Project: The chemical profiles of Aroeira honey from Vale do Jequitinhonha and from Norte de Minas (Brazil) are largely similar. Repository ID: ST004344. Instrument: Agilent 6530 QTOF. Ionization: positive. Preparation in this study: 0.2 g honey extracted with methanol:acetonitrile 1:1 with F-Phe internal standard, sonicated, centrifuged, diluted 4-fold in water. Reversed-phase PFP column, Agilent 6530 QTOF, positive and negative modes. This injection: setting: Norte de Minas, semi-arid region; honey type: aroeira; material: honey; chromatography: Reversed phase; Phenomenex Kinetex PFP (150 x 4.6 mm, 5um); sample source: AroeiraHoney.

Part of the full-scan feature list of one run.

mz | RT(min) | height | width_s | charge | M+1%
189.127 | 10.50 | 3.0e3 | 8 | - | -
197.069 | 10.50 | 2.4e3 | 5 | - | -
371.154 | 10.50 | 1.8e3 | 4 | - | -
138.090 | 10.50 | 1.8e3 | 10 | - | -
365.100 | 10.50 | 1.8e3 | 6 | - | -
265.023 | 10.50 | 1.3e3 | 3 | - | -
373.144 | 10.50 | 1.3e3 | 7 | - | -
407.227 | 10.50 | 1.0e3 | 6 | - | -
263.089 | 10.50 | 9.8e2 | 5 | - | -
343.173 | 10.50 | 3.0e3 | 4 | - | -
312.164 | 10.50 | 2.1e3 | 5 | - | -
263.125 | 10.50 | 1.5e3 | 5 | - | -
211.005 | 10.50 | 1.5e3 | 9 | - | -
313.173 | 10.50 | 1.4e3 | 10 | - | -
293.100 | 10.50 | 1.3e3 | 4 | - | -
707.228 | 10.50 | 1.2e3 | 4 | - | -
124.991 | 10.51 | 1.8e3 | 5 | - | -
179.063 | 10.51 | 1.6e3 | 9 | - | -
139.006 | 10.51 | 1.3e3 | 5 | - | -
387.134 | 10.51 | 1.3e3 | 6 | - | -
353.302 | 10.51 | 1.3e3 | 22 | - | -
225.147 | 10.51 | 1.2e3 | 5 | - | -
109.065 | 10.51 | 1.0e3 | 6 | - | -
287.111 | 10.53 | 1.7e3 | 13 | - | -
351.132 | 10.53 | 1.5e3 | 10 | - | -
116.930 | 10.53 | 1.4e3 | 23 | - | -
253.101 | 10.53 | 1.1e3 | 6 | - | -
241.042 | 10.53 | 1.1e3 | 7 | - | -
105.032 | 10.53 | 9.8e2 | 4 | - | -
118.915 | 10.54 | 1.5e3 | 4 | - | -
261.124 | 10.54 | 1.4e3 | 18 | - | -
167.034 | 10.54 | 1.3e3 | 18 | - | -
393.110 | 10.54 | 1.3e3 | 7 | - | -
184.081 | 10.54 | 1.1e3 | 5 | - | -
128.142 | 10.54 | 1.1e3 | 16 | - | -
200.058 | 10.55 | 3.1e3 | 8 | - | -
167.061 | 10.55 | 1.6e3 | 7 | - | -
289.150 | 10.55 | 1.1e3 | 4 | - | -
209.152 | 10.56 | 2.4e3 | 4 | - | -
374.194 | 10.56 | 2.2e3 | 5 | - | -
355.127 | 10.56 | 2.0e3 | 4 | - | -
210.122 | 10.56 | 1.6e3 | 3 | - | -
125.096 | 10.56 | 1.2e3 | 10 | - | -
125.094 | 10.56 | 1.5e3 | 6 | - | -
197.050 | 10.57 | 2.5e3 | 4 | - | -
303.176 | 10.57 | 1.8e3 | 9 | - | -
315.156 | 10.57 | 1.8e3 | 9 | - | -
449.790 | 10.57 | 1.3e3 | 17 | - | -
137.962 | 10.57 | 9.7e2 | 7 | - | -
199.063 | 10.59 | 3.2e3 | 6 | - | -
311.103 | 10.59 | 2.0e3 | 6 | - | -
285.124 | 10.59 | 1.6e3 | 8 | - | -
241.138 | 10.59 | 1.4e3 | 4 | - | -
318.158 | 10.59 | 1.3e3 | 7 | - | -
345.151 | 10.59 | 1.2e3 | 3 | - | -
376.128 | 10.59 | 1.1e3 | 3 | - | -
180.145 | 10.59 | 1.0e3 | 8 | - | -
200.061 | 10.60 | 1.5e3 | 4 | - | -
478.204 | 10.60 | 1.2e3 | 5 | - | -
179.141 | 10.61 | 2.4e3 | 47 | - | -
109.073 | 10.61 | 1.6e3 | 2 | - | -
148.075 | 10.61 | 1.0e3 | 3 | - | -
369.145 | 10.61 | 1.6e3 | 6 | - | -
155.068 | 10.61 | 1.1e3 | 6 | - | -
477.200 | 10.62 | 3.7e3 | 6 | - | -
217.106 | 10.62 | 2.1e3 | 6 | - | -
241.944 | 10.62 | 1.8e3 | 5 | - | -
371.164 | 10.62 | 1.4e3 | 8 | - | -
186.148 | 10.62 | 1.3e3 | 5 | - | -
105.034 | 10.62 | 1.1e3 | 4 | - | -
281.092 | 10.63 | 1.7e3 | 5 | - | -
194.117 | 10.63 | 1.0e3 | 5 | - | -
165.053 | 10.64 | 2.0e3 | 6 | - | -
239.119 | 10.64 | 1.3e3 | 6 | - | -
364.130 | 10.64 | 1.3e3 | 7 | - | -
110.065 | 10.64 | 1.2e3 | 4 | - | -
283.105 | 10.64 | 1.0e3 | 6 | - | -
147.080 | 10.64 | 9.8e2 | 5 | - | -
361.143 | 10.65 | 1.0e3 | 16 | - | -
251.124 | 10.66 | 3.7e3 | 4 | - | -
356.104 | 10.66 | 3.7e3 | 3 | - | -
379.102 | 10.66 | 2.5e3 | 2 | - | -
244.939 | 10.66 | 2.0e3 | 28 | - | -
110.069 | 10.66 | 1.8e3 | 11 | - | -
315.152 | 10.66 | 1.7e3 | 4 | - | -
225.016 | 10.66 | 1.6e3 | 5 | - | -
242.989 | 10.66 | 1.1e3 | 4 | - | -
167.068 | 10.66 | 4.2e3 | 4 | - | -
371.078 | 10.66 | 4.1e3 | 3 | - | -
189.048 | 10.66 | 3.8e3 | 5 | - | -
173.078 | 10.66 | 3.6e3 | 8 | - | -
240.992 | 10.66 | 3.2e3 | 2 | - | -
177.020 | 10.66 | 3.1e3 | 3 | - | -
417.082 | 10.66 | 3.1e3 | 3 | - | -
363.121 | 10.66 | 2.5e3 | 5 | - | -
252.023 | 10.66 | 2.4e3 | 4 | - | -
401.104 | 10.66 | 2.2e3 | 6 | 1 | 39
133.099 | 10.66 | 1.7e3 | 9 | - | -
409.054 | 10.66 | 1.5e3 | 3 | - | -
460.274 | 10.66 | 1.4e3 | 4 | - | -
